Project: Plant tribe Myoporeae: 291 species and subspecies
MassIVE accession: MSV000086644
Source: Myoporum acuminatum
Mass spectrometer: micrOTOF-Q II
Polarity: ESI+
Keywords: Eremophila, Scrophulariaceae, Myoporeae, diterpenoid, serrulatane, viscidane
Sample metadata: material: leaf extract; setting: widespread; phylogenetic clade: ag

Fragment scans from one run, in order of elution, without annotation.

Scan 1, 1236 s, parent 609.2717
above 33% of base peak: 609.268
8-33%: 591.251
below 8%: 485.232	531.247	531.319	559.219	592.262

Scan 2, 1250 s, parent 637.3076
above 33% of base peak: 581.242	637.303
8-33%: 525.199	582.249	583.254
below 8%: 337.029	393.083	463.140	526.147	581.411

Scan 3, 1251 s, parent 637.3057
above 33% of base peak: 581.243	637.308
8-33%: 393.083	525.178	582.240
below 8%: 239.049	556.557	583.240

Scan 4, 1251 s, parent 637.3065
above 33% of base peak: 581.242	637.304
8-33%: 525.169	582.244
below 8%: 337.028	338.014	393.085	394.133	470.130	525.273	526.167	581.543	582.452	583.229

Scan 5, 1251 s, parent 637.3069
above 33% of base peak: 581.246	637.299
8-33%: 525.178	582.247
below 8%: 163.028	297.118	393.077	411.098	469.117	526.172	581.501	583.253

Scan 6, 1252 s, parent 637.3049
above 33% of base peak: 581.244	637.307
8-33%: 525.182	582.244
below 8%: 191.175	241.106	337.038	525.249	526.185	583.244

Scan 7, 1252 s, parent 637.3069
above 33% of base peak: 581.241	637.305
8-33%: 525.179	582.239
below 8%: 313.283	393.091	494.783	526.183	583.237	583.315

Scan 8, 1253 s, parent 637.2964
above 33% of base peak: 581.240	637.305
8-33%: 393.076	525.178	582.250	582.333
below 8%: 151.073	191.135	338.050	581.450	583.244

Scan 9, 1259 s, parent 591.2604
above 33% of base peak: 591.259
below 8%: 589.436

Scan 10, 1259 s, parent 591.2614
above 33% of base peak: 591.258
below 8%: 474.207

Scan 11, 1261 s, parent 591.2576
above 33% of base peak: 591.264
below 8%: 278.253	532.237

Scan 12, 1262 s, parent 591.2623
above 33% of base peak: 591.263
below 8%: 425.062	531.364	531.421	533.260

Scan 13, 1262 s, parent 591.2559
above 33% of base peak: 591.260
below 8%: 531.248

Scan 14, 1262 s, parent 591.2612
above 33% of base peak: 591.255
below 8%: 471.819

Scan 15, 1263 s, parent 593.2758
above 33% of base peak: 593.274
8-33%: 591.258
below 8%: 183.133	387.183	533.238	591.462

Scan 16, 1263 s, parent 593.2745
above 33% of base peak: 593.275
8-33%: 591.260
below 8%: 506.365	531.240	533.258	534.254	557.738

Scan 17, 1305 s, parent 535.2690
above 33% of base peak: 535.267
below 8%: 533.256

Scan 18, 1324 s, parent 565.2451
above 33% of base peak: 565.242
below 8%: 143.085	195.124	209.079	387.298	388.780	503.238	504.235	521.259	522.245

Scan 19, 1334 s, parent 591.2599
above 33% of base peak: 591.256
below 8%: 242.212	260.200	313.267	313.327

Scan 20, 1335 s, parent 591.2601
above 33% of base peak: 591.256
below 8%: 313.276	333.234

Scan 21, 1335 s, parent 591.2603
above 33% of base peak: 591.261
below 8%: 259.211	315.215	333.232	531.227

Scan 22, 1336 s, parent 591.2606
above 33% of base peak: 591.258
below 8%: 333.236	470.229	531.252	531.500	559.236	560.291

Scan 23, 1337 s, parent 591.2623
above 33% of base peak: 591.259
below 8%: 198.948	259.204	313.281	531.235	559.229

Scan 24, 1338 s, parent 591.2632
above 33% of base peak: 591.262
below 8%: 157.108	259.236	313.270	531.266	559.243	575.941

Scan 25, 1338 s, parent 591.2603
above 33% of base peak: 591.259
below 8%: 126.146	313.270	314.272	334.238	531.229

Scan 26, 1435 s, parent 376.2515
above 33% of base peak: 302.187
8-33%: 209.123	292.198	293.189	303.184	331.215	358.247

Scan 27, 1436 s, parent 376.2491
above 33% of base peak: 292.199	293.184	302.185
8-33%: 126.059	209.128	358.254

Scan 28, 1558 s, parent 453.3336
above 33% of base peak: 187.037
8-33%: 188.038	453.330
below 8%: 190.032	396.336

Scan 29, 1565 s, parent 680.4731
above 33% of base peak: 607.398	663.452	664.455
8-33%: 551.334	608.391
below 8%: 551.424	552.357	608.474	664.632	665.448
